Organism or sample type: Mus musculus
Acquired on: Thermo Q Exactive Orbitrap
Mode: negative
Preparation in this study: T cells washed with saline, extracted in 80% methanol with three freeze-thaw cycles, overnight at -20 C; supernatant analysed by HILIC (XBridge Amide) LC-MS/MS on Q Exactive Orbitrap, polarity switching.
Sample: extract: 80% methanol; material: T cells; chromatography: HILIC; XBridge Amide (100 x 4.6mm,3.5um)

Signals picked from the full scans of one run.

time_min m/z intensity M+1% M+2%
10.13 306.077 1.5e7 10 4
10.13 128.035 8.4e6 - -
10.13 60.017 1.9e6 1 -
10.16 146.046 4.0e7 6 1
10.16 74.025 3.5e6 - -
10.16 133.010 7.2e5 - -
10.18 115.004 4.7e6 - -
10.18 114.056 1.2e6 - -
10.18 133.009 7.8e5 - -
10.18 275.021 5.3e5 9 -
10.21 129.056 4.3e6 - -
10.21 133.018 6.8e5 - -
10.21 92.035 5.3e5 - -
10.21 71.014 4.9e5 - -
10.24 74.025 5.2e6 2 -
10.30 60.017 1.6e6 1 -
10.30 114.056 1.2e6 - -
10.33 130.051 5.0e5 - -
10.50 558.066 4.5e5 19 -
10.52 89.025 4.1e7 - -
10.55 145.062 3.5e6 4 -
10.55 122.025 1.3e6 - -
10.58 129.056 4.4e6 - -
10.58 131.071 3.1e6 5 -
10.61 316.117 7.4e5 10 -
10.66 116.036 7.7e5 - -
10.69 89.025 4.2e7 - -
10.69 132.030 8.6e6 4 -
10.69 128.035 7.3e6 - -
10.69 129.056 4.2e6 - -
10.69 122.025 1.3e6 - -
10.72 104.035 4.3e6 3 1
10.72 606.075 1.4e6 22 5
10.72 302.533 5.8e5 - -
10.75 60.017 1.7e6 - -
10.81 131.046 1.2e7 4 -
10.81 74.025 1.6e6 - -
10.81 113.036 9.2e5 5 -
10.83 60.017 1.9e6 - -
10.83 114.056 1.1e6 - -
